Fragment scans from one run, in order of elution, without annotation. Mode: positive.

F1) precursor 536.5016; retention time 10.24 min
94.0329 -> 37, 250.2368 -> 79, 256.2488 -> 38, 262.2379 -> 1000, 263.2413 -> 212, 280.2497 -> 175, 281.2535 -> 44, 518.4901 -> 26

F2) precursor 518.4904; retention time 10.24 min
94.0322 -> 33, 133.0747 -> 21, 250.2375 -> 115, 251.2397 -> 21, 256.2486 -> 36, 262.2377 -> 1000, 263.2409 -> 220, 280.2507 -> 177, 281.2511 -> 37

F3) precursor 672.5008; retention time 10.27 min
150.0642 -> 27, 218.1332 -> 58, 352.2516 -> 396, 353.2537 -> 104, 354.2648 -> 24, 357.1972 -> 17, 416.2527 -> 760, 417.2567 -> 166, 418.2542 -> 62, 608.4986 -> 249, 609.5019 -> 139, 610.5082 -> 30, 669.5375 -> 34, 669.5710 -> 35, 670.4877 -> 19, 670.5486 -> 27, 672.5001 -> 1000

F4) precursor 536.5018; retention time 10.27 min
94.0338 -> 30, 109.0712 -> 22, 119.0557 -> 23, 133.0733 -> 21, 250.2355 -> 67, 251.2428 -> 34, 256.2510 -> 30, 262.2380 -> 1000, 263.2422 -> 188, 264.2497 -> 33, 280.2498 -> 189, 281.2508 -> 39, 282.2668 -> 57, 283.2648 -> 21, 518.4881 -> 30, 533.4446 -> 38, 534.4489 -> 49

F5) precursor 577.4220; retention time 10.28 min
113.0687 -> 6, 119.0570 -> 7, 135.0877 -> 8, 139.0512 -> 8, 147.0896 -> 13, 157.0816 -> 7, 161.0709 -> 6, 173.1088 -> 9, 177.1015 -> 7, 179.0868 -> 12, 187.1291 -> 6, 196.0736 -> 63, 211.1278 -> 7, 257.2081 -> 6, 301.2025 -> 12, 302.2068 -> 7, 306.1991 -> 8, 321.1712 -> 113, 322.1740 -> 15, 323.1864 -> 43, 325.2053 -> 22, 327.2188 -> 14, 339.1832 -> 28, 563.4401 -> 12, 574.4546 -> 24, 574.5193 -> 9, 575.4673 -> 33, 577.4214 -> 1000

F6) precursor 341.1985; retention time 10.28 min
107.9352 -> 66, 121.0684 -> 59, 161.0712 -> 51, 163.0551 -> 49, 205.0642 -> 41, 209.0581 -> 42, 297.3125 -> 41, 339.1262 -> 79, 339.1858 -> 122, 341.1973 -> 1000

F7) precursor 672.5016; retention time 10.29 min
123.0890 -> 18, 136.0487 -> 21, 147.0913 -> 28, 150.0638 -> 19, 165.0673 -> 21, 218.1339 -> 63, 219.1394 -> 40, 284.1848 -> 25, 298.1974 -> 19, 352.2518 -> 486, 353.2556 -> 113, 354.2628 -> 62, 355.2166 -> 17, 355.2746 -> 24, 381.3424 -> 18, 416.2527 -> 788, 417.2570 -> 209, 418.2551 -> 39, 608.5000 -> 309, 609.5029 -> 127, 610.5098 -> 37, 669.5084 -> 44, 669.5806 -> 51, 670.4897 -> 22, 670.5337 -> 36, 670.5770 -> 29, 672.5015 -> 1000

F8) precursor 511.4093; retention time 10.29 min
69.0332 -> 9, 85.0696 -> 14, 123.0111 -> 11, 140.0864 -> 9, 181.0637 -> 8, 195.0816 -> 9, 250.0922 -> 8, 253.2458 -> 14, 254.2322 -> 13, 255.2356 -> 12, 256.2498 -> 47, 282.2633 -> 12, 283.2473 -> 48, 343.2119 -> 10, 356.3811 -> 16, 508.5166 -> 9, 508.5793 -> 270, 509.2153 -> 11, 509.2603 -> 24, 509.3954 -> 78, 509.5798 -> 132, 511.4084 -> 1000

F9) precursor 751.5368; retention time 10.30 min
84.9926 -> 5, 127.0104 -> 5, 135.0905 -> 8, 145.0200 -> 5, 175.1233 -> 5, 239.2196 -> 9, 262.2376 -> 10, 311.2474 -> 7, 313.2630 -> 10, 314.2632 -> 5, 348.2478 -> 5, 361.2613 -> 7, 383.3618 -> 5, 384.3630 -> 9, 475.3208 -> 6, 495.2879 -> 67, 496.2887 -> 15, 497.3049 -> 129, 498.3097 -> 36, 499.3088 -> 8, 581.4503 -> 10, 589.4750 -> 8, 614.5244 -> 5, 748.5586 -> 8, 749.5455 -> 17, 751.5359 -> 1000

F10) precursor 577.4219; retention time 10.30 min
95.0537 -> 55, 107.0576 -> 75, 121.0739 -> 38, 123.0154 -> 42, 123.0858 -> 32, 133.0745 -> 43, 149.1057 -> 44, 154.0997 -> 37, 157.0764 -> 49, 158.0906 -> 40, 159.0957 -> 50, 196.0740 -> 855, 197.0770 -> 82, 213.1447 -> 66, 262.2375 -> 39, 267.2535 -> 34, 276.2202 -> 66, 319.2209 -> 35, 321.1692 -> 130, 322.1781 -> 36, 323.1889 -> 205, 325.2011 -> 156, 327.2216 -> 53, 563.4390 -> 82, 574.4564 -> 104, 575.4113 -> 131, 575.4650 -> 189, 577.4230 -> 1000

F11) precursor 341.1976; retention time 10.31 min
131.0591 -> 34, 133.0760 -> 35, 149.0705 -> 37, 183.0376 -> 48, 215.1249 -> 66, 297.3172 -> 43, 339.1838 -> 197, 341.1978 -> 1000

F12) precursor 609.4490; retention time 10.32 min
105.0395 -> 6, 123.0144 -> 9, 133.0757 -> 7, 147.0916 -> 12, 161.0735 -> 6, 161.1071 -> 5, 173.1094 -> 8, 197.1110 -> 9, 205.0649 -> 5, 225.1439 -> 7, 226.1487 -> 7, 283.2522 -> 7, 327.2225 -> 9, 328.2158 -> 5, 340.3064 -> 7, 341.1991 -> 34, 352.3922 -> 6, 353.1980 -> 181, 354.2018 -> 47, 355.2155 -> 31, 357.2286 -> 7, 358.2314 -> 6, 606.4484 -> 8, 606.5048 -> 8, 607.3787 -> 10, 607.4645 -> 31, 607.5350 -> 9, 609.4492 -> 1000

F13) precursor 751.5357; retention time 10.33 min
81.0342 -> 19, 95.0536 -> 35, 97.0693 -> 21, 161.1071 -> 26, 165.0643 -> 33, 229.1758 -> 19, 313.2701 -> 26, 355.1756 -> 20, 361.2668 -> 37, 369.1737 -> 18, 383.3576 -> 25, 384.3631 -> 34, 392.2867 -> 24, 495.2854 -> 47, 497.3043 -> 176, 498.3130 -> 56, 499.3090 -> 19, 580.4387 -> 21, 581.4441 -> 63, 582.4533 -> 40, 626.5535 -> 21, 667.4955 -> 28, 705.5096 -> 19, 748.5630 -> 26, 748.6127 -> 41, 749.4874 -> 27, 749.5706 -> 78, 751.5352 -> 1000

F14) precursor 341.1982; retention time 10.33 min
149.0714 -> 65, 195.0784 -> 48, 217.1791 -> 46, 339.1828 -> 169, 341.1969 -> 1000

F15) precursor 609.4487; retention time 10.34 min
147.0916 -> 5, 341.1972 -> 6, 353.1989 -> 180, 354.2022 -> 49, 355.2129 -> 17, 607.4678 -> 14, 609.4481 -> 1000

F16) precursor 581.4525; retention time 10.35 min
95.0534 -> 12, 105.0387 -> 9, 133.0739 -> 7, 149.0714 -> 9, 151.0877 -> 11, 157.0761 -> 12, 171.0921 -> 7, 175.1268 -> 7, 191.0863 -> 7, 277.2005 -> 6, 309.1559 -> 11, 321.1694 -> 9, 323.1882 -> 38, 324.1927 -> 9, 325.2025 -> 50, 326.2070 -> 28, 327.1812 -> 24, 327.2173 -> 66, 328.1861 -> 10, 328.2213 -> 13, 329.2382 -> 16, 578.4271 -> 19, 578.5099 -> 8, 578.6625 -> 10, 579.3426 -> 10, 579.4374 -> 257, 579.5089 -> 11, 581.4529 -> 1000

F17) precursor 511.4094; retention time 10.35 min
109.0704 -> 17, 237.0924 -> 21, 251.0757 -> 14, 253.2454 -> 23, 254.2321 -> 57, 256.2480 -> 65, 257.2487 -> 27, 267.1070 -> 15, 282.2686 -> 103, 283.2523 -> 63, 284.2516 -> 21, 299.2939 -> 22, 342.2093 -> 16, 356.3796 -> 38, 357.3855 -> 16, 407.2379 -> 13, 508.5271 -> 13, 508.5797 -> 416, 509.1943 -> 15, 509.2771 -> 13, 509.3933 -> 34, 509.5840 -> 231, 511.4079 -> 1000

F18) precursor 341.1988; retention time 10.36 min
105.0384 -> 74, 109.0328 -> 47, 205.0732 -> 51, 339.1433 -> 47, 339.1799 -> 139, 341.1989 -> 1000

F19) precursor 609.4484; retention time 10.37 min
105.0412 -> 6, 131.0585 -> 6, 133.0726 -> 13, 143.0593 -> 8, 173.1087 -> 6, 225.1459 -> 5, 238.0895 -> 7, 296.3168 -> 6, 340.3086 -> 8, 341.2001 -> 8, 343.2104 -> 7, 352.3887 -> 7, 353.1990 -> 266, 354.2037 -> 61, 355.2148 -> 12, 549.4214 -> 8, 592.6019 -> 6, 606.4506 -> 13, 607.4280 -> 39, 607.4701 -> 25, 607.5316 -> 8, 609.4486 -> 1000

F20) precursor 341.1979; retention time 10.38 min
81.0382 -> 51, 84.0472 -> 68, 91.0209 -> 102, 135.0538 -> 58, 145.0775 -> 55, 159.0930 -> 53, 161.0721 -> 57, 201.1042 -> 62, 296.3195 -> 56, 339.1243 -> 54, 339.1801 -> 181, 341.1981 -> 1000

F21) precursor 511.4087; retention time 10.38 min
146.0920 -> 44, 161.1076 -> 28, 163.0511 -> 49, 197.0605 -> 27, 209.0663 -> 43, 215.1684 -> 32, 240.1388 -> 29, 254.2351 -> 36, 255.2329 -> 41, 256.2473 -> 195, 256.2863 -> 38, 271.2613 -> 27, 282.2633 -> 56, 283.2507 -> 219, 284.3156 -> 36, 338.9146 -> 27, 341.1949 -> 47, 356.3768 -> 133, 508.5782 -> 1000, 509.2495 -> 96, 509.3092 -> 34, 509.5815 -> 509, 511.4078 -> 895

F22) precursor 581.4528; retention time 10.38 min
123.0125 -> 37, 123.0849 -> 36, 145.0754 -> 45, 147.0952 -> 47, 159.0931 -> 57, 167.1194 -> 33, 170.9746 -> 33, 173.0695 -> 33, 179.1248 -> 42, 276.2145 -> 49, 277.1263 -> 37, 282.2616 -> 92, 303.2215 -> 72, 323.1857 -> 174, 324.1888 -> 37, 325.2023 -> 268, 326.2021 -> 56, 327.2195 -> 320, 329.2309 -> 48, 469.3970 -> 39, 511.4104 -> 36, 513.4167 -> 38, 578.4210 -> 111, 578.5807 -> 46, 579.3483 -> 59, 579.4381 -> 886, 579.5677 -> 42, 581.4526 -> 1000

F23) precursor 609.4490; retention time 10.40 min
105.0413 -> 15, 133.0770 -> 27, 143.0596 -> 13, 145.0756 -> 24, 147.0909 -> 18, 155.0608 -> 12, 159.0924 -> 26, 169.0797 -> 14, 171.0947 -> 18, 173.1084 -> 15, 183.0957 -> 16, 197.1118 -> 23, 199.1272 -> 21, 201.1451 -> 12, 211.1284 -> 15, 213.1457 -> 13, 225.1456 -> 25, 226.1516 -> 14, 253.1805 -> 35, 271.1918 -> 12, 325.2054 -> 15, 341.1958 -> 22, 353.1999 -> 276, 354.2029 -> 80, 355.2132 -> 16, 606.4647 -> 16, 607.4299 -> 51, 609.4490 -> 1000

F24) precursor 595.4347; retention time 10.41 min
133.0739 -> 22, 145.0735 -> 54, 147.0903 -> 24, 167.0466 -> 51, 168.0509 -> 30, 175.0906 -> 29, 181.0644 -> 34, 200.1441 -> 29, 215.1595 -> 29, 243.1601 -> 34, 249.1325 -> 26, 299.1877 -> 22, 309.2036 -> 22, 317.1959 -> 33, 339.1824 -> 1000, 340.1850 -> 199, 341.1983 -> 38, 343.2156 -> 26, 539.4467 -> 24, 592.4632 -> 25, 592.6751 -> 49, 593.3232 -> 22, 593.4487 -> 48, 593.5076 -> 33, 593.6753 -> 23, 595.4432 -> 380

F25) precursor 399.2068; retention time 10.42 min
183.0398 -> 33, 211.0758 -> 49, 339.1877 -> 135, 397.1924 -> 64, 399.2081 -> 1000

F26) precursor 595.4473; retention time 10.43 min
95.0534 -> 15, 107.0548 -> 24, 119.0571 -> 14, 123.0871 -> 15, 131.0565 -> 18, 133.0734 -> 15, 149.0669 -> 15, 165.1016 -> 24, 171.0936 -> 14, 173.1092 -> 18, 181.0645 -> 16, 200.1411 -> 14, 309.2085 -> 70, 310.2079 -> 22, 339.1843 -> 155, 339.2196 -> 207, 340.2214 -> 40, 341.2020 -> 18, 341.2390 -> 17, 343.2153 -> 36, 529.4198 -> 15, 592.4971 -> 23, 592.6801 -> 51, 593.3514 -> 23, 593.4247 -> 49, 593.4560 -> 73, 593.6727 -> 17, 595.4493 -> 1000

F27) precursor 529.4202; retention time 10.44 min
83.0509 -> 15, 95.0539 -> 27, 135.0908 -> 22, 146.0811 -> 14, 149.1099 -> 14, 150.1150 -> 15, 159.0942 -> 22, 161.1109 -> 16, 189.1081 -> 24, 205.1011 -> 14, 256.2502 -> 28, 275.1891 -> 18, 276.2534 -> 41, 277.2527 -> 19, 283.2478 -> 14, 403.3096 -> 71, 429.3283 -> 113, 430.3395 -> 16, 513.4235 -> 38, 514.4283 -> 18, 527.4002 -> 41, 529.4205 -> 1000

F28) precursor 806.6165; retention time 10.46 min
184.0514 -> 7, 803.6101 -> 11, 804.6030 -> 7, 806.6159 -> 1000

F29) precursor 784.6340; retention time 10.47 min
96.0492 -> 24, 133.0745 -> 24, 247.2266 -> 39, 259.2266 -> 177, 260.2304 -> 51, 276.2547 -> 1000, 277.2577 -> 201, 294.2667 -> 135, 295.2702 -> 29, 310.2977 -> 26, 328.3099 -> 187, 329.3142 -> 45, 366.3282 -> 41, 394.3608 -> 52, 406.3597 -> 40, 424.3723 -> 177, 425.3753 -> 58, 574.5527 -> 36, 586.5569 -> 361, 587.5594 -> 136, 588.5663 -> 93, 589.5746 -> 35, 604.5667 -> 209, 605.5684 -> 107, 606.5727 -> 31, 766.6237 -> 139, 767.6232 -> 73, 768.6302 -> 31

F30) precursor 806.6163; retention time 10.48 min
496.3177 -> 5, 738.5693 -> 13, 739.5724 -> 6, 803.6183 -> 7, 806.6157 -> 1000

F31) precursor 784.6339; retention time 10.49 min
121.0729 -> 20, 133.0735 -> 38, 147.0916 -> 27, 247.2261 -> 42, 259.2276 -> 173, 260.2298 -> 39, 276.2545 -> 1000, 277.2572 -> 244, 278.2618 -> 27, 294.2657 -> 109, 295.2695 -> 22, 310.3014 -> 29, 328.3098 -> 220, 329.3129 -> 57, 366.3261 -> 33, 394.3612 -> 39, 406.3581 -> 34, 424.3718 -> 141, 425.3751 -> 64, 574.5532 -> 36, 586.5552 -> 324, 587.5588 -> 164, 588.5672 -> 88, 589.5749 -> 26, 604.5652 -> 218, 605.5700 -> 91, 766.6203 -> 133, 767.6279 -> 64

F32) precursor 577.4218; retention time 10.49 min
321.1726 -> 14, 325.2032 -> 10, 339.1835 -> 8, 575.4055 -> 6, 575.4640 -> 6, 577.4214 -> 1000

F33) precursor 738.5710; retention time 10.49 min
146.9830 -> 13, 220.1497 -> 8, 315.1765 -> 8, 358.2988 -> 207, 359.3008 -> 51, 360.3122 -> 19, 376.3094 -> 7, 407.2782 -> 23, 408.2822 -> 28, 409.2888 -> 11, 482.3230 -> 265, 483.3259 -> 74, 484.3277 -> 20, 614.5485 -> 317, 615.5504 -> 142, 616.5546 -> 19, 663.5234 -> 38, 664.5302 -> 33, 665.5324 -> 10, 736.5532 -> 7, 738.5699 -> 1000

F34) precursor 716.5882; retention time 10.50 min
150.0331 -> 52, 168.0460 -> 184, 336.3150 -> 1000, 337.3188 -> 257, 338.3229 -> 37, 460.3407 -> 178, 461.3425 -> 56, 713.5477 -> 36, 714.5473 -> 26

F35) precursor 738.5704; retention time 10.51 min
136.0475 -> 9, 146.9831 -> 15, 150.0622 -> 7, 220.1482 -> 13, 315.1803 -> 11, 358.2986 -> 196, 359.3022 -> 57, 360.3148 -> 21, 407.2751 -> 30, 408.2831 -> 27, 482.3235 -> 298, 483.3271 -> 91, 484.3235 -> 26, 614.5483 -> 329, 615.5522 -> 138, 616.5512 -> 24, 663.5247 -> 43, 664.5314 -> 35, 665.5305 -> 10, 738.5704 -> 1000

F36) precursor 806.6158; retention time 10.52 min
128.1153 -> 8, 224.1863 -> 6, 358.2963 -> 7, 482.3262 -> 15, 614.5465 -> 16, 615.5558 -> 7, 738.5691 -> 116, 739.5724 -> 54, 740.5806 -> 18, 741.5787 -> 8, 803.6122 -> 10, 804.6132 -> 8, 804.6842 -> 7, 806.6160 -> 1000

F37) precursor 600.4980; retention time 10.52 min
81.0361 -> 96, 95.0537 -> 107, 107.0545 -> 170, 119.0583 -> 156, 121.0723 -> 212, 145.0768 -> 182, 147.0917 -> 135, 157.0752 -> 90, 161.0714 -> 101, 161.1106 -> 113, 163.0514 -> 344, 164.0519 -> 128, 177.0689 -> 234, 179.1203 -> 514, 197.1137 -> 110, 281.1713 -> 120, 299.1851 -> 154, 341.2363 -> 240, 343.2128 -> 525, 344.2155 -> 143, 349.2626 -> 100, 359.2914 -> 88, 377.2949 -> 333, 429.3287 -> 119, 531.4365 -> 158, 553.4234 -> 122, 597.4521 -> 752, 598.4837 -> 1000

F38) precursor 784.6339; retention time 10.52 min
184.0524 -> 59, 247.2243 -> 46, 259.2256 -> 180, 276.2553 -> 1000, 277.2545 -> 202, 278.2566 -> 51, 294.2673 -> 104, 328.3123 -> 209, 329.3137 -> 62, 366.3277 -> 47, 394.3521 -> 49, 403.2758 -> 43, 406.3578 -> 39, 424.3718 -> 114, 425.3790 -> 72, 586.5515 -> 296, 587.5587 -> 195, 588.5634 -> 85, 589.5743 -> 44, 604.5701 -> 151, 605.5737 -> 91, 766.6188 -> 68, 767.6250 -> 69, 781.5437 -> 39, 781.6350 -> 54, 782.1959 -> 38, 782.5815 -> 49, 782.6542 -> 42

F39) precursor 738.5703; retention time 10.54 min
136.0471 -> 7, 146.9819 -> 15, 206.1335 -> 7, 315.1810 -> 20, 316.1889 -> 9, 333.1876 -> 14, 336.3192 -> 17, 358.2989 -> 243, 359.3037 -> 52, 360.3067 -> 20, 376.3124 -> 9, 407.2729 -> 20, 408.2835 -> 25, 409.2815 -> 15, 482.3239 -> 317, 483.3268 -> 78, 484.3262 -> 36, 614.5475 -> 305, 615.5510 -> 138, 616.5568 -> 21, 663.5261 -> 39, 664.5325 -> 44, 665.5312 -> 19, 667.5301 -> 7, 735.5219 -> 16, 735.5943 -> 8, 736.5531 -> 18, 738.5704 -> 1000

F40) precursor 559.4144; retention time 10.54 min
93.0386 -> 20, 95.0542 -> 12, 107.0545 -> 21, 119.0556 -> 12, 121.0724 -> 12, 147.0966 -> 15, 149.0699 -> 27, 159.0931 -> 33, 161.1072 -> 16, 163.0892 -> 15, 171.0903 -> 16, 173.1053 -> 13, 177.0728 -> 12, 183.0955 -> 13, 185.1104 -> 12, 187.1220 -> 17, 227.1625 -> 33, 275.1836 -> 18, 284.2781 -> 12, 303.1806 -> 520, 304.1841 -> 99, 305.1866 -> 17, 307.1906 -> 37, 319.2178 -> 12, 539.5226 -> 13, 556.4402 -> 14, 557.4521 -> 99, 559.4228 -> 1000

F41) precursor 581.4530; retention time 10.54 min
93.0375 -> 27, 97.0692 -> 29, 119.0582 -> 14, 121.0718 -> 20, 123.0890 -> 16, 149.1007 -> 11, 200.1482 -> 14, 225.1420 -> 11, 264.2490 -> 17, 276.2135 -> 14, 277.1668 -> 20, 281.2834 -> 13, 282.2604 -> 21, 309.1188 -> 12, 312.2863 -> 13, 323.1867 -> 25, 324.1881 -> 11, 325.2014 -> 243, 326.2077 -> 46, 327.2144 -> 27, 578.4215 -> 143, 578.5865 -> 13, 578.6531 -> 13, 579.3494 -> 26, 579.4357 -> 162, 579.4964 -> 17, 579.6027 -> 14, 581.4500 -> 1000

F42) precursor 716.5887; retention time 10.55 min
109.0701 -> 24, 150.0328 -> 39, 168.0458 -> 193, 315.1816 -> 20, 319.1770 -> 31, 320.1779 -> 21, 336.3153 -> 1000, 337.3199 -> 249, 338.3271 -> 34, 369.3429 -> 42, 370.3489 -> 21, 460.3414 -> 200, 461.3470 -> 43, 590.5475 -> 26, 591.5704 -> 23, 592.5679 -> 29, 713.5417 -> 118, 714.0198 -> 26, 714.5482 -> 50

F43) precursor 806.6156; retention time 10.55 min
128.1172 -> 21, 151.1273 -> 12, 163.1248 -> 10, 165.0697 -> 17, 197.0612 -> 11, 210.1655 -> 13, 215.1614 -> 12, 224.1833 -> 13, 228.1776 -> 15, 232.0791 -> 11, 333.1533 -> 20, 366.2655 -> 10, 369.3438 -> 17, 482.3179 -> 23, 534.4290 -> 10, 535.3240 -> 12, 614.5480 -> 41, 676.5734 -> 18, 738.5704 -> 159, 739.5722 -> 102, 740.5745 -> 17, 803.5373 -> 17, 803.6132 -> 33, 803.7295 -> 16, 804.5151 -> 15, 804.5865 -> 27, 804.7063 -> 24, 806.6142 -> 1000

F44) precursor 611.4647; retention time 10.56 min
149.1078 -> 7, 237.0961 -> 9, 284.2427 -> 10, 340.3104 -> 25, 341.3161 -> 6, 355.2150 -> 193, 356.2185 -> 56, 357.2263 -> 13, 592.6035 -> 8, 593.6016 -> 6, 608.4730 -> 6, 608.6724 -> 18, 609.3390 -> 5, 609.4789 -> 30, 609.6743 -> 10, 611.4640 -> 1000

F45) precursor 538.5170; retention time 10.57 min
252.2527 -> 113, 253.2544 -> 23, 264.2536 -> 1000, 265.2576 -> 208, 282.2654 -> 153, 283.2685 -> 39, 520.5054 -> 24, 536.6104 -> 27

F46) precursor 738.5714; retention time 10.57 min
136.0458 -> 18, 147.0915 -> 14, 315.1811 -> 90, 331.1755 -> 26, 333.1952 -> 36, 336.3166 -> 30, 358.2993 -> 167, 359.3050 -> 28, 360.3026 -> 19, 376.2833 -> 16, 407.2802 -> 50, 408.2815 -> 27, 423.3610 -> 21, 482.3219 -> 276, 483.3294 -> 72, 614.5480 -> 336, 615.5549 -> 148, 616.5581 -> 27, 663.5264 -> 39, 664.5310 -> 42, 665.5330 -> 18, 667.5273 -> 23, 723.5480 -> 15, 735.4942 -> 36, 735.5833 -> 36, 736.4836 -> 15, 736.5408 -> 28, 738.5691 -> 1000

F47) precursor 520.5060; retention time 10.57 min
252.2537 -> 112, 253.2540 -> 24, 264.2533 -> 1000, 265.2565 -> 190, 282.2655 -> 170, 283.2669 -> 28, 517.3617 -> 20, 518.4586 -> 23

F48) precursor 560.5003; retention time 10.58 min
107.0555 -> 11, 121.0743 -> 10, 147.0921 -> 10, 149.0678 -> 9, 189.1082 -> 17, 209.0984 -> 11, 237.0913 -> 9, 267.1973 -> 9, 285.2103 -> 9, 299.2880 -> 10, 301.2036 -> 9, 303.1832 -> 55, 304.1859 -> 13, 307.1885 -> 10, 319.2130 -> 13, 321.2343 -> 9, 353.1763 -> 10, 389.2035 -> 10, 435.3414 -> 9, 519.2643 -> 10, 542.4615 -> 9, 543.4672 -> 13, 544.4798 -> 11, 557.2644 -> 10, 557.4529 -> 91, 558.4509 -> 32, 558.5140 -> 29, 560.4988 -> 1000

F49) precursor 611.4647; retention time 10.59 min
125.0717 -> 6, 147.0912 -> 7, 165.0645 -> 7, 187.1239 -> 6, 201.1404 -> 6, 237.0981 -> 9, 251.1113 -> 11, 284.2440 -> 21, 285.2534 -> 11, 296.3145 -> 10, 307.1418 -> 7, 325.2050 -> 16, 336.3181 -> 16, 340.3106 -> 55, 341.1967 -> 7, 341.3172 -> 14, 344.3402 -> 8, 353.1972 -> 6, 355.2146 -> 254, 356.2194 -> 47, 357.2271 -> 14, 592.6094 -> 12, 608.4210 -> 10, 608.6657 -> 32, 609.3384 -> 7, 609.4865 -> 55, 609.6666 -> 15, 611.4643 -> 1000

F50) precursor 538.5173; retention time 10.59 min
252.2528 -> 107, 253.2565 -> 22, 256.2508 -> 20, 264.2538 -> 1000, 265.2568 -> 212, 266.2610 -> 25, 282.2656 -> 176, 283.2698 -> 36, 520.5061 -> 24, 536.6099 -> 59

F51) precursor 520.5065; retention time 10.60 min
135.0614 -> 21, 179.1220 -> 33, 252.2491 -> 105, 253.2567 -> 23, 262.2436 -> 30, 264.2533 -> 1000, 265.2566 -> 177, 266.2628 -> 24, 267.1960 -> 27, 268.2835 -> 30, 282.2663 -> 148, 283.2679 -> 41, 321.1231 -> 20, 431.2841 -> 21, 500.4864 -> 46, 502.4986 -> 25, 517.3596 -> 42, 518.3702 -> 31, 518.4449 -> 21, 518.4761 -> 29, 520.5142 -> 30

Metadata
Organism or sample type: Sarcophyton glaucum
Instrument: maXis
Study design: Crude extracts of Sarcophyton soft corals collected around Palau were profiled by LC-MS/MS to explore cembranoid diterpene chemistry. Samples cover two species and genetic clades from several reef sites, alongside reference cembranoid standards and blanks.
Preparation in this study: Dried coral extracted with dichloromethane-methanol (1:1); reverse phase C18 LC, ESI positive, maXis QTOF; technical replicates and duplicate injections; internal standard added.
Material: soft coral crude extract
Setting: West Channel
Extract: dichloromethane-methanol (1:1)
Method: C18 reverse phase, ESI positive, maXis
Latitude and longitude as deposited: 7.54 N, 134.47 E
Strain: S. glaucum clade D
Dataset: Sarcophyton coral samples from Palau
Keywords: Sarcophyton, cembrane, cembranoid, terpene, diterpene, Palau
